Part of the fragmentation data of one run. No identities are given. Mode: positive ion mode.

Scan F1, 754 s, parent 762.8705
115.0759:51 / 117.0907:62 / 157.1240:54 / 175.1342:84 / 184.0681:50 / 233.1729:100 / 291.2182:56 / 309.2728:57 / 447.2895:84 / 496.3251:50 / 505.3321:57 / 737.5013:63 / 759.5801:47 / 760.5805:61

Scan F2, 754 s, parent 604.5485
95.0866:8 / 161.1314:7 / 177.1221:10 / 193.1931:7 / 230.9833:8 / 255.2318:100 / 256.2309:17 / 261.1064:20 / 283.2598:14 / 301.2148:7 / 361.1255:8 / 365.1387:39 / 399.2479:8 / 602.9183:8

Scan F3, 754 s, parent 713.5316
95.0816:13 / 162.0778:11 / 284.1355:9 / 309.2734:29 / 363.2412:13 / 366.3516:10 / 401.2285:100 / 402.2271:12 / 427.3103:11 / 429.2551:14 / 429.2913:10 / 618.8996:12 / 711.5532:21 / 713.5276:71

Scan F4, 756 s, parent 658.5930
145.1083:8 / 226.9432:6 / 265.1431:6 / 307.2787:5 / 309.2763:100 / 310.2791:7 / 317.1713:40 / 329.2140:7 / 343.1805:8 / 343.2289:7 / 621.4174:7 / 654.5298:13 / 655.5456:15 / 656.5344:11

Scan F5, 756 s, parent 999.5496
175.1299:2 / 337.0574:2 / 337.1035:100 / 338.1063:21 / 685.4331:12 / 686.4368:4 / 687.4348:2

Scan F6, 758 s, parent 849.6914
151.1113:21 / 175.1335:18 / 205.1151:22 / 215.1416:19 / 323.2247:16 / 398.2748:19 / 499.3787:22 / 505.3363:17 / 563.3995:18 / 565.4203:26 / 567.4263:26 / 779.4645:21 / 845.6602:18 / 847.6765:100

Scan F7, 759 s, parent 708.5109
365.1339:100 / 366.1368:15 / 439.2066:14 / 495.2656:36 / 496.2656:16 / 551.3249:69 / 552.3305:25 / 607.3884:76 / 608.3926:27 / 663.4511:66 / 664.4528:22 / 665.4577:8 / 705.5720:9 / 708.5157:6

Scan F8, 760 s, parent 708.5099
365.1338:65 / 366.1402:27 / 439.1990:7 / 495.2619:63 / 496.2665:21 / 551.3276:100 / 552.3287:37 / 553.3356:8 / 607.3920:93 / 608.3948:46 / 663.4516:60 / 664.4550:32 / 665.4612:11 / 705.5727:9

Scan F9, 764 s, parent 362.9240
87.9799:9 / 90.9767:12 / 105.0333:89 / 141.0201:9 / 158.9663:22 / 162.9931:11 / 163.0728:100 / 164.0779:10 / 243.1016:36 / 261.1125:11 / 269.3062:12

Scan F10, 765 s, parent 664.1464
95.0888:14 / 226.9528:17 / 352.2330:15 / 439.1986:31 / 440.2075:17 / 447.2930:15 / 495.2625:100 / 496.2691:45 / 505.3399:16 / 551.3239:67 / 552.3304:36 / 563.3735:22 / 607.3887:60 / 661.4493:17

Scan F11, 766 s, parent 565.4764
205.9784:7 / 226.9472:13 / 249.1020:9 / 254.0966:7 / 255.2292:11 / 255.2895:8 / 295.1986:20 / 310.3103:10 / 325.2027:8 / 337.1100:9 / 365.1313:8 / 563.4609:8 / 563.5129:10 / 565.4748:100

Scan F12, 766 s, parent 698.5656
167.1064:14 / 201.1622:14 / 205.1956:15 / 226.9641:14 / 276.2061:16 / 307.2586:71 / 423.3548:14 / 509.3361:17 / 557.4551:17 / 695.5125:27 / 695.5763:100 / 696.5328:18 / 696.5751:67 / 698.5562:86

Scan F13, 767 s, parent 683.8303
117.0897:45 / 157.1225:45 / 175.1335:75 / 233.1716:100 / 365.1341:65 / 366.1369:75 / 389.2477:44 / 447.2910:68 / 505.3318:46 / 621.4126:52 / 663.4488:82 / 664.4581:59 / 679.4556:50 / 681.5518:47

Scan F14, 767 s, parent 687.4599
175.1315:8 / 186.1214:8 / 244.1665:9 / 283.2575:8 / 389.2451:9 / 447.2904:11 / 467.3108:7 / 496.8305:9 / 505.3280:10 / 621.4201:12 / 679.4552:8 / 685.4338:100 / 685.5558:11 / 687.4572:30

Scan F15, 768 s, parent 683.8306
117.0896:68 / 175.1319:53 / 233.1739:81 / 365.1356:82 / 366.1353:78 / 389.2495:47 / 447.2921:100 / 505.3333:73 / 563.3760:53 / 608.3956:50 / 621.4201:63 / 663.4540:58 / 664.4576:76 / 679.4582:60

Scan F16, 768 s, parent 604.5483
133.0876:5 / 147.1142:3 / 233.1127:3 / 255.2305:100 / 256.2395:17 / 257.2363:6 / 283.2590:10 / 291.1927:7 / 295.2028:5 / 300.3460:4 / 309.2734:4 / 317.2080:4 / 318.2123:6 / 365.1334:14

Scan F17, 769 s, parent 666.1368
226.9481:22 / 242.8536:14 / 325.1926:26 / 365.1295:38 / 389.2477:22 / 495.2643:15 / 505.3258:15 / 551.3248:21 / 607.3895:20 / 621.3968:13 / 663.4503:27 / 663.5447:100 / 664.4625:22 / 664.5452:61

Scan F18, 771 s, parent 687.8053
117.0902:20 / 215.1447:14 / 389.2429:23 / 409.2671:16 / 438.2849:37 / 447.2997:15 / 467.3107:17 / 505.3373:22 / 621.4147:15 / 622.4172:16 / 679.4619:18 / 680.4696:16 / 685.4349:100 / 687.7997:26

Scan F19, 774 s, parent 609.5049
159.1112:2 / 200.9500:2 / 227.1361:2 / 255.2332:3 / 256.2351:4 / 257.2558:2 / 281.2266:2 / 285.2704:2 / 295.2017:15 / 296.2008:5 / 310.3118:3 / 328.3154:2 / 607.5096:11 / 609.5029:100

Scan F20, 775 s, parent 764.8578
117.0894:41 / 157.1234:38 / 175.1301:63 / 206.1371:38 / 233.1733:100 / 389.2479:45 / 447.2895:82 / 467.3073:45 / 679.4604:50 / 737.4958:62 / 761.5553:49 / 761.5820:50 / 762.5477:46 / 764.8637:82

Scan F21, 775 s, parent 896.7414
107.0821:14 / 117.0892:11 / 175.1346:13 / 233.1772:11 / 283.2617:100 / 284.2672:14 / 312.2132:13 / 337.1016:11 / 426.3035:10 / 611.3998:12 / 893.6600:16 / 893.7217:18 / 894.6799:15 / 896.7462:22

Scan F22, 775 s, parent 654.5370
151.1204:3 / 197.1590:2 / 216.9239:3 / 235.1737:2 / 307.2655:5 / 317.1719:4 / 337.1042:100 / 338.1060:42 / 339.1117:5 / 343.2008:3 / 343.2230:4 / 651.5518:9 / 652.5540:9 / 654.5345:21

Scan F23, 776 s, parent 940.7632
161.1158:9 / 164.1084:8 / 221.1352:14 / 283.2606:100 / 284.2597:22 / 379.1717:8 / 395.3676:12 / 495.8134:8 / 587.3857:8 / 699.4758:8 / 746.5609:8 / 758.8176:9 / 938.7407:12 / 940.7603:54

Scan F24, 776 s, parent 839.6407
161.1225:31 / 175.1334:52 / 216.9188:31 / 233.1749:59 / 293.2097:38 / 409.2589:36 / 467.3023:50 / 563.3818:42 / 621.4221:41 / 662.5966:30 / 680.6121:47 / 795.5331:41 / 836.7049:67 / 837.6313:100

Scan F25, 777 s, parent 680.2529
117.0900:6 / 175.1327:9 / 233.1733:5 / 337.1032:53 / 338.1079:12 / 365.1330:100 / 366.1364:25 / 389.2481:7 / 447.2891:8 / 505.3323:11 / 551.3265:5 / 563.3749:8 / 607.3964:4 / 621.4171:6

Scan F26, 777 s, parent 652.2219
255.2319:4 / 256.2294:3 / 337.1028:100 / 338.1071:19 / 339.1077:2

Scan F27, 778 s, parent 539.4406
88.0764:8 / 90.9769:8 / 109.1016:8 / 177.0882:10 / 227.1403:100 / 228.1396:24 / 245.1484:8 / 254.0547:12 / 256.2663:13 / 282.2787:9 / 304.9786:8 / 371.1648:8 / 495.3129:13 / 539.4401:35

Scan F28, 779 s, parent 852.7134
117.0898:17 / 133.0843:15 / 175.1230:12 / 227.1367:13 / 283.2631:100 / 284.2689:16 / 337.1049:26 / 539.3911:10 / 539.4371:10 / 540.4367:12 / 567.4540:11 / 849.6900:28 / 850.6879:34 / 852.7064:25

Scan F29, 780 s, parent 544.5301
110.1054:9 / 149.1303:7 / 227.2019:6 / 229.1450:7 / 230.1483:5 / 233.1635:6 / 237.2253:7 / 262.2498:5 / 270.9748:7 / 283.2603:100 / 284.2675:24 / 337.1078:32 / 355.9375:7 / 541.4469:5

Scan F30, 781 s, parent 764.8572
157.1224:57 / 291.2177:35 / 409.7701:34 / 447.2934:64 / 448.2940:38 / 467.3063:55 / 496.3276:37 / 505.3347:51 / 563.3813:55 / 679.4641:47 / 737.5074:59 / 761.5922:37 / 762.5720:51 / 764.8511:100

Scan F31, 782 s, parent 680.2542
117.0912:5 / 175.1313:7 / 233.1750:4 / 337.1027:44 / 338.1059:8 / 365.1351:100 / 366.1396:15 / 367.1465:3 / 389.2490:4 / 447.2892:10 / 505.3334:5 / 563.3818:7 / 621.4147:6 / 677.5631:3

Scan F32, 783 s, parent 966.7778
123.0830:10 / 140.1156:8 / 177.1242:9 / 183.7825:8 / 215.1763:8 / 309.2751:100 / 310.2782:11 / 329.1945:8 / 655.4869:11 / 839.6603:8 / 915.7322:10 / 963.7327:9 / 963.8112:12 / 966.7822:54

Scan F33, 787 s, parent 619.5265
146.9852:8 / 151.1159:9 / 173.1288:10 / 227.2109:12 / 228.1900:8 / 229.9435:8 / 275.1224:8 / 314.8362:7 / 325.2537:8 / 331.2789:10 / 463.3809:8 / 587.4557:8 / 617.5032:27 / 619.5232:100

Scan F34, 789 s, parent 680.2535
117.0903:2 / 243.0976:2 / 337.1024:47 / 338.1066:9 / 365.1343:100 / 366.1385:24 / 367.1375:3 / 389.2495:3 / 447.2885:3 / 505.3326:3

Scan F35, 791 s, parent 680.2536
233.1759:2 / 337.1025:49 / 338.1059:9 / 365.1336:100 / 366.1385:19 / 367.1351:2 / 389.2455:2 / 505.3307:3 / 563.3798:3

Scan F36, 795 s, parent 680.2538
226.9522:2 / 337.1016:45 / 338.1084:8 / 365.1340:100 / 366.1372:22 / 367.1354:5

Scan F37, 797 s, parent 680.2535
337.1028:42 / 338.1100:10 / 365.1333:100 / 366.1375:21 / 367.1407:3

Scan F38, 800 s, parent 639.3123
119.0814:6 / 218.9189:6 / 288.9213:12 / 295.1466:9 / 304.8987:6 / 309.1171:12 / 323.1371:8 / 325.1964:100 / 337.1032:79 / 338.1059:6 / 372.9754:6 / 376.7952:7 / 504.7188:9 / 636.8582:7

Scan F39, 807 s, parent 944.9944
93.0680:24 / 155.0697:18 / 214.2200:24 / 247.0666:18 / 399.0845:18 / 462.9452:20 / 525.3220:23 / 531.8018:23 / 554.7986:31 / 706.8326:20 / 768.6854:19 / 772.8768:18 / 856.7485:16 / 944.9849:100

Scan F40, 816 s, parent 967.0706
149.0579:6 / 337.1080:6 / 365.1371:10 / 405.0286:8 / 406.0508:9 / 606.9134:6 / 651.8018:6 / 700.7395:6 / 789.9733:6 / 822.0638:6 / 830.2676:6 / 842.0013:8 / 922.0106:100 / 923.0161:24

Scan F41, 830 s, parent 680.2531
203.0501:4 / 231.1359:4 / 243.0896:4 / 261.1289:3 / 337.1005:43 / 338.0989:6 / 365.1348:100 / 366.1404:35 / 367.1351:15 / 445.9611:5 / 449.2339:4 / 557.8176:5 / 564.7068:4 / 590.7858:4

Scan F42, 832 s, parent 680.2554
149.0683:4 / 187.0631:4 / 337.1015:71 / 338.1106:14 / 365.1360:100 / 366.1446:22 / 367.1402:4 / 520.7295:4 / 561.8085:4 / 635.7665:4 / 642.8814:4 / 664.6215:4 / 672.8762:4 / 676.8927:4

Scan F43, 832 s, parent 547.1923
151.9845:6 / 233.0742:9 / 285.0755:6 / 337.1037:100 / 338.1051:31 / 339.1046:11 / 373.7326:7 / 384.1013:5 / 399.0811:7 / 417.0865:7 / 458.8720:5 / 508.9733:6 / 510.7432:5 / 524.7940:8

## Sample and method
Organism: Homo sapiens
Acquired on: maXis
Study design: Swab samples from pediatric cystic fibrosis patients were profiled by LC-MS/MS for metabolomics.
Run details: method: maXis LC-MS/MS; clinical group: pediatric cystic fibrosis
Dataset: Pediatric CF samples
Repository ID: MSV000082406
